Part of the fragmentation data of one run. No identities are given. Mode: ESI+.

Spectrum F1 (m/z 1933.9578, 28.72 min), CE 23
strong (>30%): 154.7880 156.1622 170.4908 228.9638

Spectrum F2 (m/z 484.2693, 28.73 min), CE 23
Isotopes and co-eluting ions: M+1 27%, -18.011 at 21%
strong (>30%): 58.9377 62.9158 70.0814 88.9781 101.1022 111.0215 174.9648 247.8237 303.8684 431.5305

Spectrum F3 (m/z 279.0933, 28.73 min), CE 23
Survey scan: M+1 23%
strong (>30%): 279.0933
medium (5-30%): 56.9229 73.8763 82.9026 92.9584 125.1406 139.1830 177.7942 240.0794

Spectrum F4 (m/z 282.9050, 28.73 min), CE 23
strong (>30%): 75.0823 88.9781 120.0661 159.8873 191.2123 232.7643

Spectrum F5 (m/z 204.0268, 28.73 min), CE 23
strong (>30%): 204.0266
medium (5-30%): 49.0417 65.9529 147.9319 176.0049

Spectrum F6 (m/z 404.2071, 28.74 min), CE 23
strong (>30%): 56.9619 93.1056 100.0943 306.8022 398.8539

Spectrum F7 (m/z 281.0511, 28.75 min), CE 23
strong (>30%): 146.8916 151.0963 168.1665 176.7986 228.0043 281.0507

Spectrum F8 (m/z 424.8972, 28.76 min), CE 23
strong (>30%): 60.0478 64.8839 72.1056 136.1077 228.9713 238.2389 356.8489 412.7138
medium (5-30%): 167.0072 225.8816

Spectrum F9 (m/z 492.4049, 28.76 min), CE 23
strong (>30%): 55.0927 55.5893 65.1990 68.5274 75.3151 80.8835 81.5815 84.3078 144.2396 164.9228 173.6726 305.3251

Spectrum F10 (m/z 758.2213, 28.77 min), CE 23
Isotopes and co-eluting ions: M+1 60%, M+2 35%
strong (>30%): 281.0507 299.0616 355.0701 359.0282 415.0363 429.0890 503.1071
medium (5-30%): 80.9479 107.9668 149.0451 167.0555 221.0851 225.0423 239.0952 242.2910 264.1258 295.1035 321.2208 341.0182 390.2571 635.9050
weak (<5%): 624.6047

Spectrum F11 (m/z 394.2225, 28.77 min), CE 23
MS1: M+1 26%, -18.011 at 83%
strong (>30%): 60.0411 88.9781 116.8441 163.1151 193.9947 228.9684 279.9635 285.0480

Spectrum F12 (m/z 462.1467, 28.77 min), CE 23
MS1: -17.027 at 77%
strong (>30%): 64.0039 130.9999 228.9711 318.2832 327.3925 350.3040

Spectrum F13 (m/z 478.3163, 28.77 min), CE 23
strong (>30%): 92.9827 100.9224 172.0529 216.1766 216.2525 228.9663 264.0383 452.0307

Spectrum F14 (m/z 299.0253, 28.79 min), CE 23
strong (>30%): 56.9650 155.0750 228.9649

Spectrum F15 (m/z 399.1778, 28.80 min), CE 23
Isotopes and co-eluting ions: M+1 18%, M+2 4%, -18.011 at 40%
strong (>30%): 399.1775
medium (5-30%): 202.0783 228.9667
weak (<5%): 74.9909 140.9736 174.0818 272.9304 324.0844

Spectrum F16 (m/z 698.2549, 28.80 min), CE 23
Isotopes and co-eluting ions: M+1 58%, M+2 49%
strong (>30%): 202.0775 228.9659
medium (5-30%): 82.0376 101.0614 166.8859 208.0369 353.7412 370.8951 433.0156 545.5472 636.0811

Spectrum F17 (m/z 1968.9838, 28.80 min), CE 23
strong (>30%): 202.0775
medium (5-30%): 228.9608 228.9731 259.7614 344.0985 376.4299 621.4092 1018.5440 1195.4999

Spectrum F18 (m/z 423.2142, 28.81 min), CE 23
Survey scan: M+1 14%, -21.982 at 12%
strong (>30%): 202.0777 423.2141
medium (5-30%): 88.9785 90.0738 98.9258 151.8045 228.9659 239.7261 260.1815 383.8890

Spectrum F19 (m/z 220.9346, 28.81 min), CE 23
strong (>30%): 90.9767 202.0780
medium (5-30%): 60.0485 203.0838

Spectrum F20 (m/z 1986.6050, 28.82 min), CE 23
strong (>30%): 202.0777 891.1317
medium (5-30%): 156.4921 332.4713 477.1685 1259.6384

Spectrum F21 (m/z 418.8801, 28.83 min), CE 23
strong (>30%): 202.0778 228.9654
medium (5-30%): 59.9971 252.1595 277.0381 375.0338 412.9770 413.7585

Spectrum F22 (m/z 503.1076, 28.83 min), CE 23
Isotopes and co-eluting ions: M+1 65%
strong (>30%): 149.0451 202.0772 281.0509 299.0625 415.0372
medium (5-30%): 80.9604 168.2051 172.9618 255.0925

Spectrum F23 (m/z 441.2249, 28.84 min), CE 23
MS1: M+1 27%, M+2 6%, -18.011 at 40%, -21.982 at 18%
strong (>30%): 441.2240
medium (5-30%): 228.9612
weak (<5%): 58.0806 324.7426

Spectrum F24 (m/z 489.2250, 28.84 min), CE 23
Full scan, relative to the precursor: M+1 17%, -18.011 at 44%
strong (>30%): 489.2249
medium (5-30%): 101.0283 108.8752 123.0067 146.9220 153.1491 157.0906 175.1269 202.0656 211.8498 219.0766 228.9663 338.2547 353.0365 372.2317

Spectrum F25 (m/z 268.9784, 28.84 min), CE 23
strong (>30%): 53.8971 172.0028 177.0265 228.9669

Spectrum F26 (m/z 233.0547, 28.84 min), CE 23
strong (>30%): 228.9654 233.0541
medium (5-30%): 102.0622 122.9576 148.9271

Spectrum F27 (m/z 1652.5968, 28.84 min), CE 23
strong (>30%): 171.6189 184.8678 228.9648 296.0707 430.7892 451.4635 838.7599 1024.0455

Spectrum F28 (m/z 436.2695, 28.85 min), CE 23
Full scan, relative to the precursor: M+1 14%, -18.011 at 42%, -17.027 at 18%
strong (>30%): 53.0413 180.9079 228.9642 232.2026 299.0943 301.2776 376.9234 403.8398

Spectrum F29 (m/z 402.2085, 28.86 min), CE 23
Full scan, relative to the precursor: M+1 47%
strong (>30%): 63.0798 88.9784 129.8542 162.9380 356.4261 383.4695

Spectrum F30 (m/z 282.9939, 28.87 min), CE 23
strong (>30%): 222.0269 228.9620 245.9783

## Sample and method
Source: Homo sapiens
Mass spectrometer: Thermo Orbitrap Exploris 240
Run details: treatment: HCMV infection (TB40/E-GFP); time: 24 hours post infection; material: cultured fibroblast cells; strain: HFF-hTERT fibroblasts; chromatography: Reversed phase; Phenomenex Kinetex C18 (100 x 2.1mm,2.6um)
Project: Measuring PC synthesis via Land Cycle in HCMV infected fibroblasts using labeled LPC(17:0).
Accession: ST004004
